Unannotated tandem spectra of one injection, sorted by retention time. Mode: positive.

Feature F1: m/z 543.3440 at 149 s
| m/z | rel. int. |
|---|---|
| 104.1070 | 6 |
| 330.2081 | 2 |
| 341.3084 | 4 |
| 395.1772 | 2 |
| 459.2271 | 8 |
| 462.4343 | 5 |
| 472.4217 | 9 |
| 477.2284 | 3 |
| 490.4203 | 5 |
| 506.3370 | 2 |
| 506.3575 | 4 |
| 506.3816 | 2 |
| 508.4162 | 5 |
| 508.4470 | 3 |
| 513.8002 | 4 |
| 526.4499 | 2 |
| 541.6179 | 2 |
| 543.3443 | 100 |

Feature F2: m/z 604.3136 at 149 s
| m/z | rel. int. |
|---|---|
| 59.0643 | 1 |
| 74.0994 | 3 |
| 102.1262 | 1 |
| 104.1039 | 1 |
| 119.0826 | 1 |
| 321.2038 | 1 |
| 397.2141 | 1 |
| 411.1794 | 2 |
| 487.2762 | 13 |
| 531.2705 | 5 |
| 542.2538 | 2 |
| 542.2809 | 1 |
| 546.3538 | 22 |
| 587.4238 | 3 |
| 602.3935 | 1 |
| 604.3142 | 100 |

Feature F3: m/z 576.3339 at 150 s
| m/z | rel. int. |
|---|---|
| 119.0856 | 27 |
| 133.0654 | 6 |
| 235.1472 | 3 |
| 261.1134 | 3 |
| 263.1284 | 12 |
| 307.1201 | 6 |
| 397.1974 | 14 |
| 411.1755 | 5 |
| 531.2725 | 100 |
| 558.4520 | 3 |
| 576.3322 | 80 |

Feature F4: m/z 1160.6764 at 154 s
| m/z | rel. int. |
|---|---|
| 524.3709 | 100 |
| 630.3790 | 10 |
| 1160.6698 | 22 |

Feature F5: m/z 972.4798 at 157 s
| m/z | rel. int. |
|---|---|
| 581.2426 | 15 |
| 637.3051 | 100 |
| 638.3094 | 11 |
| 654.3328 | 29 |
| 655.3356 | 3 |
| 972.4803 | 21 |

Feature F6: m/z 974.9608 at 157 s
| m/z | rel. int. |
|---|---|
| 581.2417 | 15 |
| 637.3054 | 100 |
| 638.3065 | 17 |
| 639.3124 | 6 |
| 640.3123 | 5 |
| 654.3326 | 19 |
| 655.3351 | 3 |
| 659.2867 | 77 |
| 660.2930 | 8 |
| 966.4534 | 3 |
| 974.9604 | 61 |

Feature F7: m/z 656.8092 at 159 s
| m/z | rel. int. |
|---|---|
| 525.1807 | 7 |
| 526.1844 | 4 |
| 527.1883 | 8 |
| 581.2419 | 33 |
| 582.2476 | 10 |
| 583.2491 | 35 |
| 584.2533 | 11 |
| 616.1766 | 23 |
| 637.3054 | 83 |
| 638.3105 | 10 |
| 639.3113 | 100 |
| 640.3144 | 37 |
| 648.2967 | 4 |
| 654.3313 | 12 |
| 656.8098 | 24 |

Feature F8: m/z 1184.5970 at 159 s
| m/z | rel. int. |
|---|---|
| 397.2015 | 5 |
| 531.2745 | 100 |
| 548.3013 | 7 |
| 637.3067 | 16 |
| 654.3322 | 5 |
| 1184.6011 | 50 |

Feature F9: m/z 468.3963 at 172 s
| m/z | rel. int. |
|---|---|
| 85.0300 | 2 |
| 89.0609 | 2 |
| 133.0859 | 4 |
| 177.1118 | 2 |
| 283.1752 | 21 |
| 294.3161 | 2 |
| 295.3185 | 1 |
| 296.3223 | 3 |
| 314.3327 | 1 |
| 391.3597 | 1 |
| 405.3725 | 4 |
| 409.3318 | 2 |
| 415.3571 | 7 |
| 425.3008 | 1 |
| 433.3672 | 9 |
| 450.3247 | 2 |
| 451.3687 | 8 |
| 468.3995 | 100 |

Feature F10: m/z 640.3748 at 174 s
| m/z | rel. int. |
|---|---|
| 57.0744 | 1 |
| 59.0662 | 1 |
| 100.1087 | 2 |
| 101.1119 | 3 |
| 102.1284 | 17 |
| 165.0903 | 3 |
| 175.0219 | 1 |
| 184.0764 | 1 |
| 419.3832 | 1 |
| 433.4190 | 3 |
| 539.2604 | 2 |
| 543.0911 | 8 |
| 578.2101 | 3 |
| 605.5358 | 7 |
| 640.3748 | 100 |

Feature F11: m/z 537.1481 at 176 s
| m/z | rel. int. |
|---|---|
| 88.1138 | 7 |
| 147.0621 | 6 |
| 181.0083 | 7 |
| 223.0675 | 11 |
| 269.1367 | 12 |
| 355.0663 | 27 |
| 355.0844 | 14 |
| 371.0969 | 88 |
| 403.1971 | 25 |
| 403.2155 | 15 |
| 477.2624 | 32 |
| 481.1384 | 5 |
| 481.1644 | 100 |
| 520.3992 | 17 |

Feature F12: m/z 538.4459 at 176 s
| m/z | rel. int. |
|---|---|
| 104.1079 | 12 |
| 184.0732 | 63 |
| 223.1689 | 3 |
| 355.3242 | 4 |
| 391.3550 | 7 |
| 405.3732 | 3 |
| 467.3889 | 5 |
| 485.4019 | 8 |
| 503.4131 | 25 |
| 520.3765 | 28 |
| 521.4178 | 100 |
| 538.4528 | 6 |

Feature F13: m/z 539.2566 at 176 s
| m/z | rel. int. |
|---|---|
| 104.1115 | 5 |
| 105.1116 | 7 |
| 131.0553 | 6 |
| 131.0815 | 6 |
| 159.0809 | 27 |
| 184.0724 | 37 |
| 185.0747 | 11 |
| 185.0832 | 5 |
| 223.1703 | 7 |
| 231.0824 | 11 |
| 253.1192 | 6 |
| 483.1981 | 9 |
| 486.3865 | 8 |
| 504.4110 | 29 |
| 521.3839 | 34 |
| 521.4034 | 16 |
| 522.4260 | 72 |
| 539.2599 | 100 |

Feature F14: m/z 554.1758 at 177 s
| m/z | rel. int. |
|---|---|
| 207.0324 | 8 |
| 223.0627 | 27 |
| 266.9987 | 17 |
| 281.0522 | 20 |
| 297.0837 | 5 |
| 355.0699 | 67 |
| 371.1007 | 100 |
| 420.1839 | 4 |
| 445.1210 | 3 |
| 519.1403 | 5 |
| 537.1487 | 8 |
| 537.4356 | 6 |
| 554.1750 | 22 |

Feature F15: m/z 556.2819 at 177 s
| m/z | rel. int. |
|---|---|
| 159.0797 | 10 |
| 223.0627 | 22 |
| 224.0667 | 8 |
| 225.0621 | 12 |
| 266.9996 | 12 |
| 268.9967 | 13 |
| 281.0493 | 12 |
| 283.0467 | 15 |
| 355.0700 | 20 |
| 356.0712 | 15 |
| 357.0674 | 57 |
| 371.1000 | 35 |
| 371.2245 | 15 |
| 372.1026 | 24 |
| 373.1000 | 100 |
| 521.1331 | 9 |
| 539.1418 | 15 |
| 539.2560 | 50 |

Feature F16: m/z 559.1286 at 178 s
| m/z | rel. int. |
|---|---|
| 271.9829 | 1 |
| 358.0681 | 2 |
| 374.1075 | 4 |
| 375.0931 | 1 |
| 376.1024 | 1 |
| 542.1436 | 1 |
| 559.1306 | 100 |

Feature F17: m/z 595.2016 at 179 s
| m/z | rel. int. |
|---|---|
| 59.0637 | 14 |
| 392.3524 | 9 |
| 406.3781 | 5 |
| 437.3861 | 6 |
| 442.3711 | 4 |
| 449.2296 | 11 |
| 450.3597 | 4 |
| 464.3847 | 6 |
| 510.2913 | 4 |
| 524.4471 | 5 |
| 542.4591 | 18 |
| 554.2449 | 8 |
| 560.4762 | 100 |
| 577.4655 | 5 |
| 578.4868 | 80 |

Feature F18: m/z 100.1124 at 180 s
| m/z | rel. int. |
|---|---|
| 53.0419 | 3 |
| 55.0574 | 100 |
| 59.0651 | 4 |
| 83.0876 | 77 |
| 100.1142 | 95 |

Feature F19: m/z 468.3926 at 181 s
| m/z | rel. int. |
|---|---|
| 85.0275 | 2 |
| 88.1143 | 1 |
| 89.0605 | 3 |
| 133.0844 | 6 |
| 177.1114 | 4 |
| 239.1531 | 3 |
| 283.1744 | 32 |
| 405.3731 | 6 |
| 415.3566 | 8 |
| 415.3837 | 2 |
| 425.3004 | 2 |
| 433.3205 | 1 |
| 433.3665 | 11 |
| 451.3635 | 9 |
| 451.3875 | 1 |
| 468.3945 | 100 |

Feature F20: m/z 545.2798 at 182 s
| m/z | rel. int. |
|---|---|
| 165.0317 | 4 |
| 183.0411 | 15 |
| 229.0021 | 32 |
| 379.1102 | 10 |
| 435.1700 | 100 |
| 545.2803 | 45 |

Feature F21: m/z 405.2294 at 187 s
| m/z | rel. int. |
|---|---|
| 323.2247 | 100 |
| 341.2341 | 5 |
| 345.2215 | 5 |
| 364.2559 | 8 |
| 405.2281 | 35 |

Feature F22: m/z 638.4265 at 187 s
| m/z | rel. int. |
|---|---|
| 59.0636 | 24 |
| 294.2051 | 3 |
| 313.2751 | 2 |
| 453.1225 | 2 |
| 518.3382 | 3 |
| 518.3542 | 3 |
| 578.1796 | 1 |
| 581.2789 | 1 |
| 582.2394 | 2 |
| 582.2742 | 9 |
| 594.1734 | 2 |
| 621.3096 | 5 |
| 621.3323 | 2 |
| 638.4268 | 100 |

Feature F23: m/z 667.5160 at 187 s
| m/z | rel. int. |
|---|---|
| 309.2107 | 21 |
| 323.2260 | 65 |
| 341.2347 | 2 |
| 383.2458 | 8 |
| 607.4949 | 51 |
| 667.5172 | 100 |

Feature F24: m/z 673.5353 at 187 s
| m/z | rel. int. |
|---|---|
| 329.2430 | 100 |
| 367.2828 | 17 |
| 389.2625 | 6 |
| 613.4983 | 5 |
| 673.5338 | 66 |

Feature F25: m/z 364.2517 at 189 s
| m/z | rel. int. |
|---|---|
| 253.2476 | 4 |
| 254.2525 | 3 |
| 255.2607 | 7 |
| 323.2249 | 100 |
| 327.2900 | 7 |
| 328.2855 | 4 |
| 329.2485 | 4 |
| 329.2959 | 70 |
| 341.2328 | 5 |
| 347.3055 | 52 |

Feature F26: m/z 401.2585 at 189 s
| m/z | rel. int. |
|---|---|
| 59.0678 | 11 |
| 182.0912 | 8 |
| 312.2972 | 35 |
| 318.1443 | 17 |
| 323.2213 | 100 |
| 323.2434 | 7 |
| 324.2167 | 15 |
| 334.2899 | 14 |
| 341.0905 | 7 |
| 343.1999 | 14 |
| 360.2133 | 25 |
| 383.2405 | 5 |
| 383.2571 | 15 |
| 383.2957 | 7 |
| 383.3223 | 15 |
| 383.3310 | 15 |
| 384.3014 | 33 |
| 401.2598 | 59 |

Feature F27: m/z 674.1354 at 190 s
| m/z | rel. int. |
|---|---|
| 329.2436 | 23 |
| 330.2477 | 17 |
| 367.2783 | 4 |
| 368.2838 | 6 |
| 555.1569 | 3 |
| 594.1666 | 3 |
| 614.1835 | 100 |
| 616.1779 | 16 |
| 638.1519 | 8 |
| 674.1362 | 20 |

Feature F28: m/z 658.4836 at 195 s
| m/z | rel. int. |
|---|---|
| 227.1273 | 5 |
| 367.2122 | 9 |
| 385.2224 | 14 |
| 453.3579 | 10 |
| 467.3738 | 3 |
| 473.2590 | 6 |
| 483.3677 | 7 |
| 558.1705 | 3 |
| 616.1794 | 7 |
| 617.1798 | 99 |
| 622.4498 | 4 |
| 623.4519 | 17 |
| 658.4823 | 100 |

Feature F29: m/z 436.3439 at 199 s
| m/z | rel. int. |
|---|---|
| 71.0876 | 3 |
| 88.1134 | 3 |
| 149.0231 | 40 |
| 167.0332 | 9 |
| 195.1181 | 3 |
| 261.1449 | 3 |
| 279.1587 | 7 |
| 335.1990 | 2 |
| 374.0647 | 2 |
| 391.2856 | 51 |
| 395.2755 | 2 |
| 395.2994 | 2 |
| 401.3414 | 5 |
| 418.3656 | 5 |
| 419.2417 | 4 |
| 419.3125 | 10 |
| 419.3394 | 3 |
| 436.3411 | 100 |

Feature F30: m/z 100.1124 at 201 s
| m/z | rel. int. |
|---|---|
| 53.0418 | 6 |
| 55.0572 | 97 |
| 59.0645 | 7 |
| 83.0875 | 70 |
| 100.1141 | 100 |

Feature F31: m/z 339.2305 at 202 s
| m/z | rel. int. |
|---|---|
| 84.0799 | 10 |
| 98.9817 | 8 |
| 114.9594 | 12 |
| 119.0872 | 12 |
| 121.1039 | 14 |
| 147.1144 | 10 |
| 158.9972 | 21 |
| 171.0238 | 8 |
| 219.0117 | 8 |
| 227.0788 | 6 |
| 251.1059 | 8 |
| 256.9681 | 27 |
| 267.1368 | 16 |
| 278.8994 | 9 |
| 281.1545 | 32 |
| 283.1710 | 96 |
| 322.1894 | 7 |
| 339.2336 | 100 |

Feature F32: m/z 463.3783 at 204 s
| m/z | rel. int. |
|---|---|
| 139.0757 | 2 |
| 177.0911 | 7 |
| 179.0692 | 3 |
| 217.1576 | 2 |
| 307.3083 | 1 |
| 380.1959 | 3 |
| 399.3673 | 4 |
| 417.3680 | 3 |
| 435.3751 | 3 |
| 445.3340 | 4 |
| 445.3652 | 38 |
| 446.1177 | 4 |
| 463.3747 | 100 |

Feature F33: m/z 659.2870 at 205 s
| m/z | rel. int. |
|---|---|
| 269.1296 | 1 |
| 553.2527 | 1 |
| 574.3880 | 1 |
| 599.2640 | 1 |
| 617.1880 | 2 |
| 618.1800 | 14 |
| 621.4645 | 1 |
| 623.4225 | 1 |
| 623.4592 | 1 |
| 650.9686 | 1 |
| 659.2845 | 100 |

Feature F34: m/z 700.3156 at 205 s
| m/z | rel. int. |
|---|---|
| 640.1608 | 13 |
| 659.2852 | 100 |
| 700.3128 | 4 |

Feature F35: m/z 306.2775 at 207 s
| m/z | rel. int. |
|---|---|
| 73.0681 | 4 |
| 84.0827 | 3 |
| 88.1146 | 14 |
| 113.0604 | 4 |
| 127.0868 | 4 |
| 171.1224 | 5 |
| 197.1517 | 3 |
| 204.0794 | 4 |
| 213.1124 | 3 |
| 219.1657 | 13 |
| 219.1827 | 4 |
| 223.0741 | 4 |
| 253.0384 | 3 |
| 271.1576 | 12 |
| 289.1599 | 3 |
| 289.2719 | 3 |
| 289.2784 | 6 |
| 306.2791 | 100 |

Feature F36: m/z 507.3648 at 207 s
| m/z | rel. int. |
|---|---|
| 211.0904 | 3 |
| 297.2820 | 4 |
| 357.1856 | 1 |
| 425.3171 | 5 |
| 489.3633 | 2 |
| 507.3636 | 100 |

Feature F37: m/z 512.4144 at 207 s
| m/z | rel. int. |
|---|---|
| 89.0602 | 7 |
| 133.0876 | 11 |
| 177.1155 | 4 |
| 221.1371 | 2 |
| 283.1696 | 3 |
| 283.1912 | 1 |
| 327.1997 | 40 |
| 407.3395 | 2 |
| 417.3520 | 1 |
| 435.3403 | 1 |
| 477.4395 | 2 |
| 495.3988 | 10 |
| 512.4156 | 100 |

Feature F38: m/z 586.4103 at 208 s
| m/z | rel. int. |
|---|---|
| 102.1240 | 2 |
| 119.0869 | 16 |
| 135.0819 | 4 |
| 212.1492 | 2 |
| 273.2591 | 12 |
| 281.1329 | 4 |
| 289.2559 | 2 |
| 533.4302 | 11 |
| 569.3411 | 12 |
| 569.3784 | 57 |
| 569.4100 | 15 |
| 586.4083 | 100 |

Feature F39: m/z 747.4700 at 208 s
| m/z | rel. int. |
|---|---|
| 177.0928 | 12 |
| 276.0991 | 19 |
| 400.1370 | 10 |
| 438.1949 | 7 |
| 456.2251 | 8 |
| 506.1876 | 39 |
| 562.2377 | 23 |
| 562.2606 | 13 |
| 614.1643 | 11 |
| 616.1943 | 15 |
| 618.3141 | 92 |
| 632.1927 | 8 |
| 674.3569 | 6 |
| 674.3788 | 40 |
| 687.3683 | 6 |
| 730.4120 | 16 |
| 730.4435 | 14 |
| 747.4652 | 100 |

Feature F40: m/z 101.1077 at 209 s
| m/z | rel. int. |
|---|---|
| 55.0555 | 2 |
| 56.0594 | 11 |
| 59.0645 | 39 |
| 60.0489 | 8 |
| 60.0855 | 5 |
| 83.0886 | 3 |
| 84.0875 | 7 |
| 84.0953 | 6 |
| 101.1095 | 100 |

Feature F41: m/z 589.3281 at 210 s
| m/z | rel. int. |
|---|---|
| 59.0634 | 10 |
| 105.1053 | 1 |
| 589.3262 | 100 |

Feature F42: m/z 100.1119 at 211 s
| m/z | rel. int. |
|---|---|
| 53.0437 | 6 |
| 55.0575 | 95 |
| 58.0681 | 3 |
| 83.0871 | 98 |
| 100.1144 | 100 |

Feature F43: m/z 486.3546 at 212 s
| m/z | rel. int. |
|---|---|
| 88.1126 | 23 |
| 88.1232 | 4 |
| 100.1137 | 3 |
| 133.0709 | 1 |
| 203.0658 | 1 |
| 297.2797 | 3 |
| 397.2662 | 1 |
| 399.2506 | 2 |
| 426.2719 | 1 |
| 437.3508 | 2 |
| 451.3444 | 3 |
| 456.3582 | 3 |
| 469.1831 | 4 |
| 469.3648 | 4 |
| 486.3608 | 100 |

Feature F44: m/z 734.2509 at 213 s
| m/z | rel. int. |
|---|---|
| 521.1370 | 4 |
| 594.1643 | 8 |
| 616.1760 | 100 |
| 638.1572 | 34 |
| 656.1654 | 3 |
| 674.2276 | 20 |
| 734.2516 | 8 |

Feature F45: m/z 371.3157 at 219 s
| m/z | rel. int. |
|---|---|
| 59.0633 | 100 |
| 74.0980 | 65 |
| 129.0536 | 55 |
| 241.1742 | 22 |
| 259.1866 | 28 |
| 288.0999 | 12 |
| 312.3308 | 25 |
| 354.2640 | 26 |
| 354.3344 | 7 |
| 371.3114 | 92 |

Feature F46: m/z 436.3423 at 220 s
| m/z | rel. int. |
|---|---|
| 57.0779 | 2 |
| 71.0870 | 2 |
| 113.1283 | 3 |
| 123.1157 | 2 |
| 133.0860 | 4 |
| 149.0233 | 40 |
| 167.0342 | 9 |
| 261.1501 | 2 |
| 279.1497 | 2 |
| 279.1616 | 2 |
| 310.1538 | 3 |
| 391.2761 | 48 |
| 419.2946 | 3 |
| 419.3134 | 8 |
| 419.3726 | 24 |
| 436.3473 | 100 |

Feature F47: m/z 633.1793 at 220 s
| m/z | rel. int. |
|---|---|
| 498.1512 | 14 |
| 555.1424 | 3 |
| 556.1689 | 3 |
| 557.1630 | 9 |
| 560.1481 | 4 |
| 571.1752 | 17 |
| 615.1685 | 12 |
| 616.1749 | 100 |
| 633.1743 | 53 |

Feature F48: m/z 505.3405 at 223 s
| m/z | rel. int. |
|---|---|
| 59.0640 | 15 |
| 115.0931 | 2 |
| 133.0669 | 4 |
| 149.0203 | 2 |
| 328.3026 | 4 |
| 337.2211 | 3 |
| 337.2522 | 2 |
| 338.2142 | 7 |
| 406.2393 | 2 |
| 447.3631 | 2 |
| 463.1974 | 1 |
| 469.3844 | 2 |
| 470.3420 | 1 |
| 470.3585 | 2 |
| 487.4262 | 2 |
| 496.8669 | 5 |
| 496.8902 | 1 |
| 505.3371 | 100 |

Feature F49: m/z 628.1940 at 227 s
| m/z | rel. int. |
|---|---|
| 207.0328 | 6 |
| 223.0634 | 23 |
| 241.0749 | 3 |
| 266.9991 | 17 |
| 281.0517 | 19 |
| 297.0829 | 8 |
| 341.0178 | 18 |
| 355.0697 | 93 |
| 371.1014 | 100 |
| 429.0882 | 14 |
| 445.1212 | 26 |
| 593.1579 | 7 |
| 611.1694 | 6 |
| 628.1934 | 70 |

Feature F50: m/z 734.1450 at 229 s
| m/z | rel. int. |
|---|---|
| 521.1438 | 6 |
| 594.1682 | 9 |
| 616.1768 | 100 |
| 638.1581 | 46 |
| 656.1711 | 5 |
| 674.2284 | 25 |
| 734.1448 | 38 |

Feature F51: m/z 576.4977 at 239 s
| m/z | rel. int. |
|---|---|
| 279.2316 | 22 |
| 447.3451 | 3 |
| 523.4497 | 6 |
| 541.4609 | 14 |
| 559.4707 | 100 |
| 576.4933 | 89 |

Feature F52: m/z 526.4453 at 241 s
| m/z | rel. int. |
|---|---|
| 88.1134 | 60 |
| 89.0614 | 5 |
| 103.0407 | 5 |
| 133.0847 | 10 |
| 136.0876 | 5 |
| 177.1157 | 8 |
| 295.1758 | 11 |
| 327.2037 | 13 |
| 341.1813 | 27 |
| 413.2682 | 12 |
| 473.4263 | 13 |
| 473.4480 | 4 |
| 491.4437 | 35 |
| 509.3566 | 9 |
| 509.3921 | 6 |
| 509.4260 | 10 |
| 509.4602 | 6 |
| 526.4517 | 100 |

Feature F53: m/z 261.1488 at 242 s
| m/z | rel. int. |
|---|---|
| 98.9773 | 100 |
| 99.9800 | 18 |
| 140.0064 | 7 |
| 141.0052 | 17 |
| 142.0917 | 7 |
| 158.9966 | 51 |
| 159.0365 | 18 |
| 160.0017 | 32 |
| 160.0313 | 7 |
| 178.0612 | 12 |
| 201.0236 | 8 |
| 220.0598 | 13 |
| 244.1224 | 18 |

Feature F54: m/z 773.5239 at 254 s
| m/z | rel. int. |
|---|---|
| 184.0723 | 5 |
| 283.1671 | 3 |
| 524.1992 | 4 |
| 579.2610 | 7 |
| 580.2672 | 13 |
| 614.1813 | 6 |
| 644.2408 | 5 |
| 699.3198 | 13 |
| 700.3243 | 100 |
| 756.3853 | 53 |
| 773.5198 | 64 |

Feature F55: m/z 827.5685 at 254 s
| m/z | rel. int. |
|---|---|
| 100.1125 | 6 |
| 184.0763 | 2 |
| 349.2666 | 1 |
| 392.2917 | 3 |
| 413.2626 | 3 |
| 437.1881 | 4 |
| 437.2024 | 1 |
| 437.3154 | 1 |
| 437.3405 | 1 |
| 616.1669 | 3 |
| 711.4966 | 1 |
| 721.3529 | 2 |
| 765.3499 | 1 |
| 765.4280 | 1 |
| 767.3622 | 5 |
| 809.5971 | 5 |
| 809.6268 | 1 |
| 827.5695 | 100 |

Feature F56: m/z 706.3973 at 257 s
| m/z | rel. int. |
|---|---|
| 88.1133 | 22 |
| 184.0716 | 6 |
| 413.2741 | 1 |
| 414.2993 | 3 |
| 415.3020 | 8 |
| 591.5541 | 2 |
| 616.1760 | 2 |
| 618.1736 | 2 |
| 619.1757 | 3 |
| 621.4187 | 2 |
| 630.1484 | 1 |
| 644.7567 | 1 |
| 646.1590 | 3 |
| 646.1838 | 5 |
| 671.5615 | 2 |
| 689.3973 | 1 |
| 689.4847 | 4 |
| 706.3996 | 100 |

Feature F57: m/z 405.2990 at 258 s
| m/z | rel. int. |
|---|---|
| 57.0767 | 2 |
| 71.0883 | 18 |
| 85.1044 | 6 |
| 113.1343 | 6 |
| 121.0291 | 3 |
| 127.1471 | 4 |
| 149.0239 | 51 |
| 167.0305 | 2 |
| 168.1483 | 2 |
| 195.1298 | 3 |
| 261.1499 | 6 |
| 275.1621 | 9 |
| 279.1631 | 6 |
| 293.1814 | 3 |
| 322.2274 | 4 |
| 363.1660 | 4 |
| 388.3386 | 2 |
| 405.3028 | 100 |

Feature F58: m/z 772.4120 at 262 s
| m/z | rel. int. |
|---|---|
| 184.0724 | 7 |
| 479.1418 | 5 |
| 523.1897 | 4 |
| 579.2700 | 9 |
| 643.2589 | 9 |
| 661.0438 | 5 |
| 699.3228 | 100 |
| 755.3840 | 52 |
| 772.4048 | 43 |

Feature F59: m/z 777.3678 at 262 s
| m/z | rel. int. |
|---|---|
| 616.1737 | 33 |
| 617.1796 | 5 |
| 618.1823 | 10 |
| 657.1354 | 1 |
| 717.3159 | 2 |
| 717.3784 | 2 |
| 759.5609 | 3 |
| 777.3637 | 100 |

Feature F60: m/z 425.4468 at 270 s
| m/z | rel. int. |
|---|---|
| 88.0779 | 9 |
| 88.1133 | 100 |
| 425.4478 | 24 |

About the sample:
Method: positive mode
Run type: pooled QC
Title: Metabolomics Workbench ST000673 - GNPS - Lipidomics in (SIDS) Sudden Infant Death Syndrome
